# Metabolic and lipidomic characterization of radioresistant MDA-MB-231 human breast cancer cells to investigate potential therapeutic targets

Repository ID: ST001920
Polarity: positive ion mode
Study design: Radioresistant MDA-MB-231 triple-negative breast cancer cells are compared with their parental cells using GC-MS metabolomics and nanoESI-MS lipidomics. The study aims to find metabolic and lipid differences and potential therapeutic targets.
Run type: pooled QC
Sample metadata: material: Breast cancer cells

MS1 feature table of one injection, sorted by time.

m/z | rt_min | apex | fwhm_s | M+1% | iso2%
480.7 | 0.73 | 1.8e4 | 3 | - | -
1039.1 | 0.73 | 1.7e4 | 7 | - | -
734.1 | 0.73 | 2.3e4 | 3 | - | -
812.6 | 0.73 | 2.1e4 | 11 | - | -
808.6 | 0.73 | 2.0e4 | 5 | - | -
627.6 | 0.73 | 2.0e4 | 11 | - | -
599.0 | 0.73 | 1.9e4 | 5 | - | -
640.6 | 0.73 | 1.8e4 | 3 | - | -
639.7 | 0.73 | 1.7e4 | 2 | - | -
578.5 | 0.73 | 3.6e4 | 13 | - | -
774.6 | 0.73 | 2.6e4 | 12 | - | -
617.0 | 0.73 | 2.2e4 | 3 | - | -
721.5 | 0.73 | 2.2e4 | 1 | - | -
1087.5 | 0.73 | 2.1e4 | 5 | - | -
986.4 | 0.73 | 2.0e4 | 7 | 85 | -
814.7 | 0.73 | 2.5e4 | 3 | - | -
531.8 | 0.73 | 2.5e4 | 2 | - | -
1040.1 | 0.73 | 2.3e4 | 2 | - | -
537.5 | 0.73 | 1.9e4 | 0 | - | -
826.9 | 0.73 | 1.7e4 | 6 | - | -
817.4 | 0.73 | 3.2e4 | 11 | - | -
782.6 | 0.73 | 2.6e4 | 4 | - | -
685.1 | 0.73 | 2.6e4 | 7 | - | -
1040.6 | 0.73 | 2.2e4 | 3 | - | -
796.1 | 0.73 | 2.1e4 | 3 | - | -
612.6 | 0.73 | 2.0e4 | 2 | - | -
822.2 | 0.73 | 1.8e4 | 2 | - | -
676.1 | 0.73 | 1.7e4 | 6 | 64 | -
758.5 | 0.74 | 3.5e4 | 6 | - | -
825.0 | 0.74 | 2.9e4 | 5 | - | -
591.6 | 0.74 | 1.8e4 | 6 | - | -
593.8 | 0.74 | 2.6e4 | 6 | - | -
768.5 | 0.74 | 2.2e4 | 1 | - | -
773.3 | 0.74 | 1.7e4 | 4 | - | -
609.0 | 0.74 | 2.8e4 | 2 | - | -
625.6 | 0.74 | 2.3e4 | 2 | - | -
1082.5 | 0.74 | 2.2e4 | 1 | - | -
1156.1 | 0.74 | 2.0e4 | 1 | - | -
615.1 | 0.74 | 3.6e4 | 3 | 43 | -
609.6 | 0.74 | 2.9e4 | 7 | - | -
817.7 | 0.74 | 2.8e4 | 2 | - | -
815.3 | 0.74 | 2.5e4 | 6 | - | -
796.6 | 0.74 | 2.2e4 | 12 | - | -
807.5 | 0.74 | 1.9e4 | 4 | - | -
794.6 | 0.74 | 1.9e4 | 6 | - | -
835.6 | 0.74 | 1.7e4 | 2 | - | -
762.5 | 0.74 | 3.3e4 | 14 | - | -
895.5 | 0.74 | 3.2e4 | 9 | - | -
577.7 | 0.74 | 2.9e4 | 7 | - | -
790.0 | 0.74 | 2.8e4 | 9 | - | -
806.4 | 0.74 | 2.2e4 | 9 | - | -
823.3 | 0.74 | 1.7e4 | 1 | - | -
532.2 | 0.75 | 3.5e4 | 5 | - | -
617.0 | 0.75 | 2.0e4 | 1 | - | -
1168.1 | 0.75 | 1.9e4 | 2 | - | -
624.2 | 0.75 | 1.8e4 | 3 | - | -
605.1 | 0.75 | 1.8e4 | 1 | - | -
822.8 | 0.75 | 2.7e4 | 8 | - | -
624.8 | 0.75 | 2.6e4 | 4 | - | -
776.5 | 0.75 | 1.8e4 | 3 | - | -
1036.8 | 0.75 | 2.5e4 | 14 | - | -
821.2 | 0.75 | 2.4e4 | 7 | - | -
504.6 | 0.75 | 2.3e4 | 6 | - | -
624.7 | 0.75 | 2.2e4 | 8 | - | -
613.0 | 0.75 | 2.2e4 | 3 | - | -
625.4 | 0.75 | 2.1e4 | 10 | - | -
598.9 | 0.75 | 2.1e4 | 9 | - | -
563.9 | 0.75 | 2.0e4 | 3 | - | -
1042.3 | 0.75 | 2.0e4 | 1 | - | -
590.5 | 0.75 | 1.8e4 | 6 | - | -
1054.9 | 0.75 | 1.8e4 | 2 | - | -
758.9 | 0.75 | 3.7e4 | 9 | - | -
832.0 | 0.75 | 2.6e4 | 6 | - | -
799.3 | 0.75 | 2.5e4 | 1 | - | -
747.6 | 0.75 | 1.9e4 | 7 | - | -
720.6 | 0.75 | 3.3e4 | 2 | 67 | -
796.6 | 0.75 | 2.2e4 | 5 | - | -
831.8 | 0.75 | 1.9e4 | 4 | - | -
614.7 | 0.76 | 2.2e4 | 1 | - | -
564.4 | 0.76 | 2.0e4 | 1 | - | -
827.1 | 0.76 | 1.9e4 | 3 | - | -
685.3 | 0.76 | 1.8e4 | 1 | - | -
1010.2 | 0.76 | 3.7e4 | 1 | - | -
734.6 | 0.76 | 3.3e4 | 7 | 59 | -
810.6 | 0.76 | 2.6e4 | 9 | - | -
808.3 | 0.76 | 2.0e4 | 5 | - | -
1041.1 | 0.76 | 2.0e4 | 2 | - | -
592.7 | 0.76 | 3.1e4 | 3 | - | -
600.7 | 0.76 | 2.2e4 | 6 | - | -
630.7 | 0.76 | 2.0e4 | 9 | - | -
828.1 | 0.76 | 1.7e4 | 4 | - | -
617.0 | 0.76 | 2.2e4 | 3 | 46 | -
895.9 | 0.76 | 3.1e4 | 9 | - | -
768.5 | 0.76 | 2.8e4 | 6 | - | -
641.1 | 0.76 | 2.2e4 | 7 | - | -
579.7 | 0.76 | 2.0e4 | 5 | - | -
816.8 | 0.77 | 2.9e4 | 4 | - | -
622.8 | 0.77 | 2.0e4 | 7 | - | -
1088.2 | 0.77 | 1.8e4 | 1 | - | -
532.4 | 0.77 | 2.8e4 | 2 | - | -
836.6 | 0.77 | 1.8e4 | 3 | 58 | -
798.8 | 0.77 | 2.7e4 | 7 | - | -
686.0 | 0.77 | 2.5e4 | 9 | - | -
576.9 | 0.77 | 2.4e4 | 1 | - | -
774.2 | 0.77 | 2.4e4 | 1 | - | -
704.1 | 0.77 | 2.2e4 | 1 | - | -
778.2 | 0.77 | 2.1e4 | 3 | 56 | -
1035.9 | 0.77 | 2.0e4 | 8 | - | -
565.1 | 0.77 | 1.8e4 | 7 | - | -
815.0 | 0.77 | 2.9e4 | 6 | - | -
810.7 | 0.77 | 2.3e4 | 6 | - | -
721.2 | 0.77 | 2.2e4 | 2 | - | -
828.5 | 0.77 | 2.0e4 | 3 | - | -
595.7 | 0.78 | 2.3e4 | 4 | - | -
685.1 | 0.78 | 2.1e4 | 9 | - | -
683.8 | 0.78 | 2.0e4 | 1 | - | -
783.3 | 0.78 | 2.0e4 | 4 | - | -
734.6 | 0.78 | 3.3e4 | 7 | - | -
746.6 | 0.78 | 3.0e4 | 4 | - | -
706.5 | 0.78 | 2.3e4 | 8 | - | -
704.5 | 0.78 | 1.9e4 | 6 | - | -
610.9 | 0.78 | 3.6e4 | 8 | - | -
592.6 | 0.78 | 3.3e4 | 3 | - | -
815.1 | 0.78 | 3.0e4 | 13 | - | -
718.4 | 0.78 | 2.8e4 | 10 | 61 | -
627.0 | 0.78 | 2.6e4 | 8 | - | -
805.7 | 0.78 | 2.1e4 | 9 | - | -
806.4 | 0.78 | 2.1e4 | 8 | - | -
773.7 | 0.78 | 1.9e4 | 5 | - | -
811.3 | 0.78 | 1.9e4 | 4 | - | -
615.9 | 0.78 | 1.7e4 | 11 | - | -
1015.5 | 0.78 | 1.7e4 | 4 | - | -
612.0 | 0.78 | 2.9e4 | 5 | - | -
508.7 | 0.78 | 2.8e4 | 6 | - | -
703.7 | 0.78 | 2.0e4 | 11 | - | -
565.1 | 0.78 | 2.0e4 | 5 | - | -
809.6 | 0.78 | 1.8e4 | 8 | - | -
811.0 | 0.78 | 1.8e4 | 4 | - | -
768.1 | 0.78 | 1.8e4 | 2 | - | -
836.8 | 0.78 | 1.7e4 | 1 | - | -
592.9 | 0.78 | 3.1e4 | 14 | - | -
579.5 | 0.78 | 2.9e4 | 10 | - | -
703.5 | 0.78 | 2.7e4 | 7 | - | -
775.5 | 0.78 | 2.1e4 | 3 | - | -
1038.5 | 0.78 | 2.1e4 | 6 | - | -
642.2 | 0.78 | 1.9e4 | 4 | - | -
705.5 | 0.78 | 1.8e4 | 3 | - | -
508.7 | 0.79 | 2.8e4 | 8 | - | -
820.7 | 0.79 | 2.5e4 | 4 | 68 | -
1168.1 | 0.79 | 2.2e4 | 3 | - | -
537.3 | 0.79 | 2.1e4 | 3 | - | -
592.0 | 0.79 | 2.1e4 | 8 | - | -
817.8 | 0.79 | 2.1e4 | 1 | - | -
795.5 | 0.79 | 1.9e4 | 6 | - | -
706.2 | 0.79 | 1.8e4 | 2 | - | -
784.5 | 0.79 | 3.7e4 | 7 | - | -
789.4 | 0.79 | 3.6e4 | 4 | - | -
746.5 | 0.79 | 3.1e4 | 2 | - | -
684.1 | 0.79 | 2.8e4 | 3 | 58 | -
835.2 | 0.79 | 2.1e4 | 7 | - | -
809.7 | 0.79 | 2.1e4 | 2 | - | -
626.3 | 0.79 | 2.1e4 | 11 | - | -
614.0 | 0.79 | 1.8e4 | 4 | - | -
783.4 | 0.79 | 1.7e4 | 5 | - | -
576.8 | 0.79 | 2.9e4 | 10 | - | -
1036.9 | 0.79 | 2.6e4 | 3 | - | -
822.5 | 0.79 | 2.4e4 | 13 | - | -
707.7 | 0.79 | 2.1e4 | 4 | - | -
783.0 | 0.79 | 1.9e4 | 1 | - | -
480.6 | 0.79 | 1.8e4 | 6 | - | -
762.7 | 0.79 | 2.6e4 | 4 | - | -
1019.6 | 0.79 | 2.5e4 | 1 | - | -
811.6 | 0.79 | 2.3e4 | 10 | - | -
580.3 | 0.79 | 2.0e4 | 6 | - | -
777.0 | 0.79 | 2.0e4 | 17 | - | -
794.6 | 0.79 | 1.8e4 | 4 | - | -
838.2 | 0.79 | 1.8e4 | 1 | - | -
733.5 | 0.79 | 3.2e4 | 5 | - | -
532.2 | 0.79 | 3.1e4 | 6 | - | -
804.9 | 0.79 | 3.1e4 | 6 | - | -
796.6 | 0.79 | 2.6e4 | 8 | - | -
577.9 | 0.79 | 2.5e4 | 5 | - | -
815.3 | 0.79 | 2.5e4 | 2 | - | -
1014.7 | 0.79 | 2.4e4 | 3 | - | -
735.5 | 0.79 | 2.1e4 | 10 | - | -
824.3 | 0.79 | 1.9e4 | 2 | - | -
597.0 | 0.79 | 1.9e4 | 7 | - | -
642.6 | 0.79 | 1.7e4 | 4 | - | -
817.1 | 0.80 | 3.1e4 | 5 | - | -
598.6 | 0.80 | 2.2e4 | 2 | - | -
793.0 | 0.80 | 1.8e4 | 2 | - | -
647.1 | 0.80 | 2.6e4 | 3 | - | -
1087.6 | 0.80 | 1.8e4 | 3 | 70 | -
774.6 | 0.80 | 3.4e4 | 5 | - | -
815.2 | 0.80 | 3.3e4 | 5 | - | -
817.1 | 0.80 | 3.2e4 | 11 | - | -
1088.3 | 0.80 | 2.2e4 | 1 | - | -
825.8 | 0.80 | 2.1e4 | 9 | - | -
805.9 | 0.80 | 2.1e4 | 6 | - | -
769.6 | 0.80 | 1.9e4 | 2 | - | -
986.5 | 0.80 | 1.8e4 | 3 | - | -
759.1 | 0.80 | 3.6e4 | 7 | - | -
623.1 | 0.80 | 3.4e4 | 1 | - | -
746.5 | 0.80 | 3.3e4 | 2 | - | -
796.8 | 0.80 | 2.2e4 | 3 | - | -
735.7 | 0.80 | 2.1e4 | 1 | - | -
790.8 | 0.80 | 2.1e4 | 10 | - | -
754.5 | 0.80 | 1.8e4 | 3 | - | -
730.5 | 0.80 | 1.7e4 | 6 | - | -
595.0 | 0.80 | 3.6e4 | 12 | 47 | -
774.9 | 0.80 | 2.8e4 | 7 | - | -
775.2 | 0.80 | 2.4e4 | 2 | - | -
611.3 | 0.81 | 3.3e4 | 3 | - | -
627.3 | 0.81 | 2.3e4 | 1 | - | -
484.9 | 0.81 | 2.1e4 | 7 | - | -
833.8 | 0.81 | 2.1e4 | 2 | - | -
735.1 | 0.81 | 2.0e4 | 4 | - | -
894.9 | 0.81 | 1.9e4 | 6 | - | -
792.3 | 0.81 | 1.9e4 | 2 | - | -
643.1 | 0.81 | 1.8e4 | 7 | - | -
733.8 | 0.81 | 2.1e4 | 2 | - | -
986.7 | 0.81 | 1.9e4 | 1 | - | -
780.4 | 0.81 | 1.8e4 | 7 | - | -
579.6 | 0.81 | 2.8e4 | 2 | - | -
508.3 | 0.81 | 2.1e4 | 1 | - | -
825.2 | 0.81 | 1.8e4 | 1 | - | -
1038.1 | 0.81 | 1.8e4 | 6 | - | -
763.2 | 0.81 | 1.7e4 | 2 | - | -
1043.7 | 0.81 | 2.4e4 | 2 | - | -
614.5 | 0.81 | 2.1e4 | 6 | - | -
1081.5 | 0.81 | 2.0e4 | 1 | - | -
1045.7 | 0.81 | 1.9e4 | 1 | - | -
985.2 | 0.81 | 3.0e4 | 1 | - | -
612.2 | 0.81 | 2.1e4 | 2 | - | -
601.0 | 0.82 | 2.3e4 | 5 | - | -
1042.1 | 0.82 | 2.2e4 | 4 | - | -
576.5 | 0.82 | 3.0e4 | 7 | - | -
1168.7 | 0.82 | 2.2e4 | 2 | - | -
522.4 | 0.82 | 2.1e4 | 5 | - | -
772.8 | 0.82 | 1.9e4 | 9 | - | -
777.1 | 0.82 | 1.9e4 | 8 | - | -
537.3 | 0.82 | 1.7e4 | 2 | - | -
615.0 | 0.82 | 2.7e4 | 11 | - | -
703.5 | 0.82 | 2.3e4 | 4 | - | -
624.3 | 0.82 | 2.1e4 | 5 | - | -
776.3 | 0.82 | 1.8e4 | 6 | - | -
616.6 | 0.82 | 1.8e4 | 4 | - | -
599.9 | 0.82 | 2.2e4 | 5 | - | -
623.2 | 0.82 | 2.2e4 | 5 | - | -
685.0 | 0.82 | 2.2e4 | 7 | - | -
798.9 | 0.82 | 1.8e4 | 1 | - | -
782.5 | 0.82 | 3.5e4 | 8 | - | -
808.6 | 0.82 | 2.6e4 | 5 | - | -
594.0 | 0.82 | 2.4e4 | 1 | - | -
1038.9 | 0.82 | 2.1e4 | 4 | 85 | -
827.6 | 0.82 | 2.0e4 | 8 | - | -
684.1 | 0.82 | 1.9e4 | 5 | - | -
1168.5 | 0.83 | 2.5e4 | 11 | - | -
792.4 | 0.83 | 2.3e4 | 9 | - | -
707.4 | 0.83 | 2.1e4 | 3 | - | -
896.0 | 0.83 | 2.6e4 | 3 | - | -
1009.0 | 0.83 | 2.6e4 | 2 | - | -
817.7 | 0.83 | 2.2e4 | 1 | - | -
537.1 | 0.83 | 2.2e4 | 11 | - | -
687.3 | 0.83 | 2.1e4 | 3 | - | -
794.5 | 0.83 | 2.0e4 | 3 | - | -
823.9 | 0.83 | 1.8e4 | 1 | - | -
608.1 | 0.83 | 2.5e4 | 5 | - | -
752.4 | 0.83 | 2.3e4 | 6 | - | -
718.6 | 0.83 | 2.3e4 | 7 | - | -
777.3 | 0.83 | 2.0e4 | 7 | - | -
815.6 | 0.83 | 1.9e4 | 3 | - | -
840.6 | 0.83 | 1.8e4 | 1 | - | -
734.3 | 0.83 | 3.2e4 | 2 | - | -
746.6 | 0.83 | 2.5e4 | 2 | 69 | -
579.4 | 0.83 | 2.2e4 | 2 | - | -
522.5 | 0.83 | 2.2e4 | 3 | - | -
797.6 | 0.83 | 1.9e4 | 6 | - | -
594.1 | 0.83 | 2.9e4 | 3 | - | -
1071.8 | 0.83 | 2.1e4 | 3 | - | -
687.2 | 0.83 | 1.8e4 | 16 | - | -
836.2 | 0.83 | 1.8e4 | 6 | - | -
1070.1 | 0.83 | 1.8e4 | 3 | - | -
591.0 | 0.84 | 2.3e4 | 2 | - | -
607.0 | 0.84 | 2.0e4 | 12 | - | -
623.6 | 0.84 | 2.0e4 | 4 | - | -
616.2 | 0.84 | 1.9e4 | 6 | - | -
1043.5 | 0.84 | 1.9e4 | 8 | - | -
783.0 | 0.84 | 1.8e4 | 1 | - | -
688.0 | 0.84 | 1.7e4 | 4 | - | -
706.6 | 0.84 | 2.3e4 | 7 | 60 | -
758.8 | 0.84 | 3.6e4 | 16 | - | -
733.6 | 0.84 | 3.5e4 | 6 | - | -
627.0 | 0.84 | 2.9e4 | 2 | - | -
595.5 | 0.84 | 2.9e4 | 6 | - | -
704.5 | 0.84 | 2.6e4 | 5 | 58 | -
944.1 | 0.84 | 2.2e4 | 6 | - | -
627.9 | 0.84 | 2.0e4 | 5 | - | -
750.3 | 0.84 | 1.8e4 | 1 | - | -
772.6 | 0.84 | 1.8e4 | 1 | - | -
807.3 | 0.84 | 1.7e4 | 5 | - | -
670.8 | 0.84 | 1.7e4 | 3 | - | -
613.1 | 0.84 | 3.3e4 | 4 | - | -
686.0 | 0.84 | 2.1e4 | 5 | - | -
687.8 | 0.84 | 2.0e4 | 5 | - | -
671.7 | 0.84 | 1.8e4 | 7 | - | -
623.9 | 0.84 | 1.8e4 | 2 | - | -
833.4 | 0.84 | 3.0e4 | 10 | 73 | -
810.6 | 0.84 | 2.5e4 | 4 | - | -
630.9 | 0.84 | 2.2e4 | 5 | - | -
762.9 | 0.84 | 1.9e4 | 2 | - | -
1072.0 | 0.84 | 1.8e4 | 2 | 75 | -
895.9 | 0.85 | 3.0e4 | 7 | - | -
823.1 | 0.85 | 2.8e4 | 6 | 83 | -
631.1 | 0.85 | 2.6e4 | 2 | - | -
627.5 | 0.85 | 2.6e4 | 6 | - | -
624.9 | 0.85 | 2.4e4 | 11 | - | -
592.3 | 0.85 | 2.2e4 | 4 | - | -
774.6 | 0.85 | 2.2e4 | 1 | - | -
579.8 | 0.85 | 1.9e4 | 2 | - | -
795.4 | 0.85 | 1.9e4 | 6 | - | -
504.6 | 0.85 | 1.9e4 | 1 | - | -
783.4 | 0.85 | 2.7e4 | 5 | - | -
612.8 | 0.85 | 2.7e4 | 7 | - | -
579.5 | 0.85 | 2.1e4 | 2 | - | -
676.1 | 0.85 | 2.0e4 | 2 | - | -
747.6 | 0.85 | 1.9e4 | 2 | - | -
617.1 | 0.85 | 1.8e4 | 6 | - | -
920.5 | 0.85 | 1.7e4 | 2 | - | -
624.9 | 0.85 | 2.7e4 | 5 | - | -
798.9 | 0.85 | 2.5e4 | 15 | - | -
607.2 | 0.85 | 2.2e4 | 3 | - | -
718.8 | 0.85 | 2.2e4 | 3 | - | -
485.0 | 0.85 | 2.0e4 | 6 | - | -
677.1 | 0.85 | 2.0e4 | 1 | - | -
684.1 | 0.85 | 2.0e4 | 4 | - | -
1057.2 | 0.85 | 2.0e4 | 1 | - | -
1070.6 | 0.85 | 1.9e4 | 9 | - | -
719.8 | 0.85 | 1.9e4 | 4 | - | -
606.4 | 0.85 | 1.8e4 | 5 | - | -
810.0 | 0.85 | 1.7e4 | 5 | - | -
628.9 | 0.85 | 1.7e4 | 4 | - | -
760.0 | 0.85 | 3.5e4 | 3 | - | -
734.6 | 0.85 | 2.9e4 | 7 | 68 | -
671.1 | 0.85 | 2.0e4 | 5 | - | -
631.1 | 0.85 | 1.9e4 | 1 | - | -
1035.8 | 0.85 | 1.9e4 | 1 | - | -
598.4 | 0.85 | 1.9e4 | 1 | - | -
679.8 | 0.85 | 1.7e4 | 4 | - | -
627.0 | 0.86 | 2.5e4 | 10 | - | -
706.8 | 0.86 | 2.1e4 | 3 | - | -
840.3 | 0.86 | 1.7e4 | 2 | - | -
796.7 | 0.86 | 2.1e4 | 7 | - | -
811.4 | 0.86 | 1.8e4 | 11 | - | -
719.4 | 0.86 | 1.8e4 | 6 | - | -
685.4 | 0.86 | 1.7e4 | 4 | - | -
564.7 | 0.86 | 2.3e4 | 16 | - | -
641.0 | 0.86 | 2.2e4 | 10 | - | -
773.6 | 0.86 | 1.9e4 | 2 | - | -
626.0 | 0.87 | 2.6e4 | 2 | - | -
813.6 | 0.87 | 2.0e4 | 1 | - | -
831.7 | 0.87 | 2.0e4 | 5 | - | -
1072.2 | 0.87 | 1.8e4 | 4 | - | -
531.8 | 0.87 | 1.8e4 | 3 | - | -
1131.2 | 0.87 | 1.8e4 | 0 | - | -
616.6 | 0.87 | 1.7e4 | 2 | - | -
725.9 | 0.87 | 1.7e4 | 2 | - | -
811.0 | 0.87 | 2.1e4 | 3 | - | -
823.3 | 0.87 | 2.1e4 | 1 | - | -
960.2 | 0.87 | 1.9e4 | 2 | - | -
805.7 | 0.87 | 1.8e4 | 2 | - | -
794.5 | 0.87 | 1.8e4 | 9 | - | -
747.7 | 0.87 | 1.7e4 | 1 | - | -
676.2 | 0.87 | 1.7e4 | 11 | - | -
1034.3 | 0.87 | 2.3e4 | 17 | - | -
835.2 | 0.87 | 2.0e4 | 1 | - | -
897.3 | 0.87 | 1.8e4 | 5 | - | -
685.1 | 0.87 | 1.8e4 | 2 | - | -
789.9 | 0.87 | 2.6e4 | 3 | - | -
799.7 | 0.87 | 2.5e4 | 5 | - | -
504.6 | 0.87 | 2.0e4 | 4 | - | -
730.6 | 0.87 | 1.9e4 | 3 | 71 | -
744.5 | 0.87 | 2.4e4 | 6 | - | -
575.6 | 0.87 | 1.9e4 | 2 | - | -
591.1 | 0.87 | 1.9e4 | 4 | - | -
808.2 | 0.87 | 1.8e4 | 5 | - | -
943.6 | 0.87 | 1.8e4 | 2 | 72 | -
684.5 | 0.87 | 1.7e4 | 2 | - | -
1035.6 | 0.88 | 2.3e4 | 4 | - | -
1039.5 | 0.88 | 1.9e4 | 2 | 77 | -
1069.6 | 0.88 | 1.9e4 | 4 | - | -
1008.5 | 0.88 | 2.2e4 | 7 | - | -
687.3 | 0.88 | 2.0e4 | 6 | - | -
821.1 | 0.88 | 2.2e4 | 11 | - | -
814.4 | 0.88 | 2.0e4 | 4 | - | -
508.4 | 0.88 | 1.8e4 | 2 | - | -
607.3 | 0.88 | 1.8e4 | 4 | - | -
782.6 | 0.88 | 3.7e4 | 3 | - | -
746.8 | 0.88 | 2.2e4 | 2 | - | -
702.2 | 0.88 | 2.1e4 | 3 | - | -
